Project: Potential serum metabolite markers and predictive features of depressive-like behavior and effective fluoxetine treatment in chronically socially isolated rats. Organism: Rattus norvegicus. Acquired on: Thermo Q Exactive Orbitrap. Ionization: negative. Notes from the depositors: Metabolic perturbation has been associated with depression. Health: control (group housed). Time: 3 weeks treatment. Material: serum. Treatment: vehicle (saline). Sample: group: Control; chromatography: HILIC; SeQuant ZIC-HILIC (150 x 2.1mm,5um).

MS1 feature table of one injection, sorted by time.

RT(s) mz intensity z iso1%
690 76.767 1.7e5 - -
690 698.389 1.6e5 2 73
690 147.228 1.0e5 - -
694 629.900 3.5e5 - -
694 595.906 2.2e5 - -
694 800.370 1.9e5 - -
694 68.995 1.1e5 - -
694 399.955 6.1e4 - -
694 80.656 4.7e4 - -
697 554.904 5.2e5 - -
697 176.001 4.6e5 - -
697 583.924 2.5e5 - -
697 651.912 2.2e5 - -
697 523.917 1.2e5 - -
697 112.997 1.2e5 - -
697 624.397 7.7e4 - -
697 164.224 6.3e4 - -
697 104.045 5.7e4 - -
697 648.854 5.5e4 - -
700 685.865 1.4e5 - -
700 69.212 1.2e5 - -
700 659.893 1.0e5 - -
700 836.888 9.8e4 - -
700 782.831 6.8e4 - -
700 144.047 5.7e4 - -
703 718.903 3.1e5 - -
703 102.057 2.5e5 - -
703 610.912 1.0e5 - -
703 361.978 5.8e4 - -
707 195.039 1.7e5 - -
707 455.102 1.6e5 - -
707 180.983 1.4e5 - -
707 112.978 1.2e5 - -
707 178.052 4.7e4 - -
710 71.014 2.2e5 - -
713 394.890 1.6e5 - -
713 129.021 6.6e4 - -
716 189.089 4.8e5 - -
716 149.996 3.8e5 - -
716 131.073 1.7e5 - -
716 393.050 1.4e5 - -
716 180.060 1.0e5 - -
716 130.060 3.3e4 - -
720 325.125 5.7e5 - -
720 101.073 3.5e5 - -
720 109.042 2.4e5 - -
720 181.039 7.7e4 - -
720 198.024 7.6e4 - -
720 263.038 7.2e4 - -
720 116.073 7.1e4 - -
720 85.030 5.8e4 - -
720 86.025 4.6e4 - -
720 125.026 3.6e4 - -
723 125.037 3.0e5 - -
723 230.040 3.0e5 - -
723 387.115 2.7e5 - -
723 205.018 2.5e5 - -
723 61.988 1.7e5 - -
723 130.089 1.2e5 - -
723 128.049 1.2e5 - -
723 72.993 7.3e4 - -
723 82.030 6.8e4 - -
723 280.104 6.6e4 - -
723 148.045 5.2e4 - -
723 173.094 4.5e4 - -
723 219.015 4.5e4 - -
723 164.073 3.1e4 - -
726 93.010 4.1e4 - -
729 272.086 5.1e5 - -
729 89.022 3.4e5 - -
729 267.021 2.8e5 - -
729 307.997 2.6e5 - -
729 299.097 1.9e5 - -
729 243.060 1.2e5 - -
729 261.023 1.0e5 - -
729 375.985 1.0e5 - -
729 335.008 8.0e4 - -
729 96.010 6.4e4 - -
729 138.032 4.2e4 - -
729 221.031 1.8e4 - -
733 240.010 5.4e5 - -
733 145.099 4.0e5 - -
733 284.098 3.8e5 - -
733 72.009 2.6e5 - -
733 176.031 2.1e5 - -
733 133.015 1.8e5 - -
733 161.995 1.8e5 - -
733 105.033 1.8e5 - -
733 95.026 9.5e4 - -
733 104.043 7.5e4 - -
733 216.024 6.2e4 - -
733 163.992 5.7e4 - -
733 111.021 5.3e4 - -
733 89.014 4.8e4 - -
733 171.078 4.0e4 - -
733 217.083 2.9e4 - -
733 175.026 2.7e4 - -
733 88.005 2.3e4 - -
733 128.073 1.6e4 - -
733 198.002 1.5e4 - -
